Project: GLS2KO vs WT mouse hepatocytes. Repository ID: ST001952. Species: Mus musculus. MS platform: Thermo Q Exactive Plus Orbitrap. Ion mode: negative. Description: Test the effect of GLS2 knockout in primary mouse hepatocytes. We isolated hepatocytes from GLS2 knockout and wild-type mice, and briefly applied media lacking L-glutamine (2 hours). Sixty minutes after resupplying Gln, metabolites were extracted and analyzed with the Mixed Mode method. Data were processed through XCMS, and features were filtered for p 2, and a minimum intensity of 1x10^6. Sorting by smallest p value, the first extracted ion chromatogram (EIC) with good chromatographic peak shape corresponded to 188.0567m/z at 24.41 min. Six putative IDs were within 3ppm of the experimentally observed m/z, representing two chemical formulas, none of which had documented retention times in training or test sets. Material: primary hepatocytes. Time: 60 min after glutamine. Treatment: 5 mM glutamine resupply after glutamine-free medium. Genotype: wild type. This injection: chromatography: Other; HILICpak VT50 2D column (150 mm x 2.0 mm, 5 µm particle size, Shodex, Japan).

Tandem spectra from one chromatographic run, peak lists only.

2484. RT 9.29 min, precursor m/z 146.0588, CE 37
<72.9356, 26>
<85.0488, 21>
<128.0551, 100>
<129.0388, 30>

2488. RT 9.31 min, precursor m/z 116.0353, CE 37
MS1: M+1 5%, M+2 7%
<72.0893, 81>
<84.3370, 50>
<89.0145, 100>

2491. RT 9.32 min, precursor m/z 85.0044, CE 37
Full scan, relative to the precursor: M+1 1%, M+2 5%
<50.3748, 3>
<55.5702, 3>
<57.9930, 3>
<71.1464, 22>
<85.0043, 100>

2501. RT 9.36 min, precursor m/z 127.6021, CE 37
<51.1264, 86>
<59.1200, 92>
<70.7172, 100>

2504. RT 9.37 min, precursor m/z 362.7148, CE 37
<72.5611, 3>
<72.5644, 4>
<73.8423, 3>
<126.9052, 100>
<203.2836, 3>
<204.7040, 3>
<362.7152, 71>

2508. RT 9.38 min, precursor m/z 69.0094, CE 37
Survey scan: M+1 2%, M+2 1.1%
<68.9955, 23>
<69.0094, 100>

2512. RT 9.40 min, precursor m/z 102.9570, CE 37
<51.5938, 4>
<52.5702, 4>
<59.0137, 100>
<72.4185, 7>
<79.7281, 5>

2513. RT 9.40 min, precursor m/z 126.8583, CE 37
<126.9051, 100>
<127.0498, 1>

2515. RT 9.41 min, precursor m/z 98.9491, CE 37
<82.9542, 5>
<98.9491, 100>

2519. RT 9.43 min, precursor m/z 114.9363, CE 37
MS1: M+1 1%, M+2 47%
<57.7521, 2>
<68.3148, 2>
<74.0936, 3>
<110.3962, 2>
<114.9363, 100>

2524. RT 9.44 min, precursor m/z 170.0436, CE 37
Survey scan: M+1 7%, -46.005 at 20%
<58.9541, 5>
<60.9437, 5>
<89.9617, 5>
<102.0561, 100>

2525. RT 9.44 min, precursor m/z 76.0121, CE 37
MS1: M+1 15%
<76.0123, 100>

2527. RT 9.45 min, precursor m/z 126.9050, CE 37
<126.9052, 100>
<127.0467, 1>

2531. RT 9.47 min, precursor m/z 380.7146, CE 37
<126.7568, 1>
<126.9052, 100>
<127.0490, 1>
<380.7149, 12>

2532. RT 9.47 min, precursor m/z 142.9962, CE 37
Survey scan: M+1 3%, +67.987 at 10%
<75.0090, 100>
<107.0466, 9>
<108.0899, 8>

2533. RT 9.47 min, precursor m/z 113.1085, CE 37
<60.1521, 3>
<63.0580, 3>
<64.7314, 3>
<68.5215, 3>
<68.9958, 100>
<70.2590, 3>
<84.9908, 14>

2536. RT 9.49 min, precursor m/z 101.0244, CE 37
<84.9512, 100>

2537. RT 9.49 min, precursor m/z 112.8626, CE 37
<59.1119, 3>
<68.9958, 100>
<84.9908, 7>
<105.8425, 3>

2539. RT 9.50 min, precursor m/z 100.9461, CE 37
<84.9512, 5>
<100.9460, 100>

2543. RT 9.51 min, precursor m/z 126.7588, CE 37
<126.9052, 100>

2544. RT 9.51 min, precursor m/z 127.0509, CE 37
<126.9052, 100>

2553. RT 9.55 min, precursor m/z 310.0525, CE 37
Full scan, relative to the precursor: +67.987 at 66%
<60.1565, 22>
<71.6651, 19>
<73.2095, 21>
<96.7990, 24>
<102.0561, 100>
<126.9049, 37>
<132.2554, 21>
<170.0435, 31>

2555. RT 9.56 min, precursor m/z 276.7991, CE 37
<126.9051, 100>
<276.7995, 82>

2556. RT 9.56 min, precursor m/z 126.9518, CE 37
<126.9051, 100>

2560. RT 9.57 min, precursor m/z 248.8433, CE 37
<98.9491, 100>
<112.9857, 22>
<126.9051, 9>
<248.8434, 16>

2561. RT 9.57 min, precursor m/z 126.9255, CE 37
<126.9051, 100>
<127.0493, 1>

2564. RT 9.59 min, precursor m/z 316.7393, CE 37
<112.9857, 80>
<126.9051, 33>
<167.0933, 3>
<180.9749, 3>
<248.1685, 2>
<305.9313, 2>
<313.8423, 2>
<316.7394, 100>

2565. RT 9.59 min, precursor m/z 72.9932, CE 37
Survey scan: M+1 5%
<71.8028, 100>
<72.9933, 93>

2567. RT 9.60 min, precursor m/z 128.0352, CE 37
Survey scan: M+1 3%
<60.4820, 11>
<98.4228, 12>
<99.4034, 13>
<100.8346, 11>
<122.2617, 10>
<128.0354, 100>

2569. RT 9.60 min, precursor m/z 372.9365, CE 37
<61.4261, 4>
<66.0773, 4>
<67.8686, 4>
<81.5849, 4>
<126.9051, 100>
<241.1364, 5>

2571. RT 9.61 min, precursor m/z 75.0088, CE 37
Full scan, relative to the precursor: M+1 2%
<72.9931, 6>
<75.0088, 100>

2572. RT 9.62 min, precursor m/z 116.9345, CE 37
<57.0374, 5>
<73.0295, 32>
<116.9347, 100>

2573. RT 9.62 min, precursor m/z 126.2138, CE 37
<59.3363, 20>
<69.0886, 20>
<126.2144, 100>

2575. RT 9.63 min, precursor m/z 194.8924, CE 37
<126.9050, 100>
<194.8925, 3>

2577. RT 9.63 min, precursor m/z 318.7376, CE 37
<58.6019, 3>
<65.1907, 3>
<74.1607, 3>
<104.3054, 4>
<126.9053, 20>
<165.5567, 4>
<318.7376, 100>

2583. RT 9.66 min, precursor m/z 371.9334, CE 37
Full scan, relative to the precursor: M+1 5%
<126.9051, 100>
<127.0496, 1>

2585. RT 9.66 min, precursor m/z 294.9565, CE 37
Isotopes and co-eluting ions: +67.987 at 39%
<56.2967, 2>
<59.3050, 2>
<59.4765, 2>
<90.5776, 2>
<109.6575, 2>
<113.5173, 2>
<126.9052, 100>
<196.8796, 2>

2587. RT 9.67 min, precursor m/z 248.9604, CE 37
<71.9055, 1>
<98.9491, 100>
<112.9857, 17>
<126.9052, 11>

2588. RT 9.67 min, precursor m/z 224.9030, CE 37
<58.2280, 2>
<59.2120, 2>
<71.6583, 3>
<71.6616, 3>
<73.7667, 1>
<126.9052, 100>
<158.1779, 2>
<187.6915, 2>
<188.6468, 2>

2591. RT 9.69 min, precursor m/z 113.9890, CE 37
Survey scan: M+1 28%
<57.5481, 31>
<60.5647, 38>
<71.3918, 100>
<79.8978, 36>

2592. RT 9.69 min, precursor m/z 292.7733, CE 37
<60.9635, 3>
<126.9052, 100>
<265.1753, 4>
<292.7738, 44>

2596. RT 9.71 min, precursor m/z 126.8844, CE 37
<126.9051, 100>
<127.0497, 1>

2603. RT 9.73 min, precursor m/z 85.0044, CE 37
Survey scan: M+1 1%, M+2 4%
<54.8964, 4>
<63.9726, 4>
<70.9291, 30>
<85.0044, 100>

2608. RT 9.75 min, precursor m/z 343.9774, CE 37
<53.8595, 36>
<60.5182, 43>
<72.3837, 70>
<78.4869, 45>
<79.2702, 40>
<98.2604, 45>
<98.9493, 100>
<111.4536, 41>
<251.7964, 47>
<333.2718, 50>

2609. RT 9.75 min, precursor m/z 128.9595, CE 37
<71.0598, 98>
<71.6305, 82>
<73.4703, 100>
<77.1482, 80>
<79.7568, 78>
<90.3897, 80>
<115.4085, 97>

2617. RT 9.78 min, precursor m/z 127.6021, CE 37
<66.5463, 84>
<97.3479, 100>

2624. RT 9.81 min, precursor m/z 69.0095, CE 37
<52.8275, 15>
<69.0095, 100>

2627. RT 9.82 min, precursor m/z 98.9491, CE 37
<82.9542, 5>
<98.9491, 100>

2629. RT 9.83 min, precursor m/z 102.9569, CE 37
<50.8928, 5>
<59.0138, 100>
<78.3345, 4>
<79.3570, 5>

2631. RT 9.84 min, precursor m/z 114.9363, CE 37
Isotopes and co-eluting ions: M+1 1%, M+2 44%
<50.7760, 2>
<57.4250, 2>
<57.4932, 2>
<81.0211, 2>
<97.2690, 2>
<114.9364, 100>

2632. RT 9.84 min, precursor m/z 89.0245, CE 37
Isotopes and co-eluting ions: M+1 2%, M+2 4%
<68.9620, 19>
<72.5589, 29>
<82.7405, 18>
<89.0246, 100>

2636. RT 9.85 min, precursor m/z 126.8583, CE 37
<126.9052, 100>

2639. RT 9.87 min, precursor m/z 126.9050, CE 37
<126.9052, 100>

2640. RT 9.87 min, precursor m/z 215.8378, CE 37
<53.5881, 1>
<57.4824, 1>
<60.4056, 1>
<62.9796, 1>
<92.8192, 1>
<126.9051, 60>
<152.7529, 1>
<177.6869, 1>
<210.5106, 1>
<215.8377, 100>

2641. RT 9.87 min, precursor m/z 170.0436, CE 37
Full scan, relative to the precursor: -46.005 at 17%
<53.0826, 5>
<57.3303, 5>
<58.5378, 5>
<68.8293, 5>
<98.6536, 6>
<102.0562, 100>
<115.4144, 5>

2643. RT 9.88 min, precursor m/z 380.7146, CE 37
<126.9051, 100>
<380.7151, 11>

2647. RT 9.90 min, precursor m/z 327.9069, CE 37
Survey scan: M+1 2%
<126.9052, 100>

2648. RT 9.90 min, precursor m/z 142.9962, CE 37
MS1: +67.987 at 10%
<71.3581, 38>
<75.0088, 100>
<75.0881, 8>
<123.4034, 9>

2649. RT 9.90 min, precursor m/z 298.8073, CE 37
<50.2019, 16>
<70.3589, 16>
<75.8516, 15>
<93.0110, 17>
<93.1477, 18>
<117.2344, 16>
<126.9051, 100>
<127.7756, 16>
<131.3017, 15>

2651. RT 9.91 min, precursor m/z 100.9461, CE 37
<84.9513, 5>
<100.9462, 100>
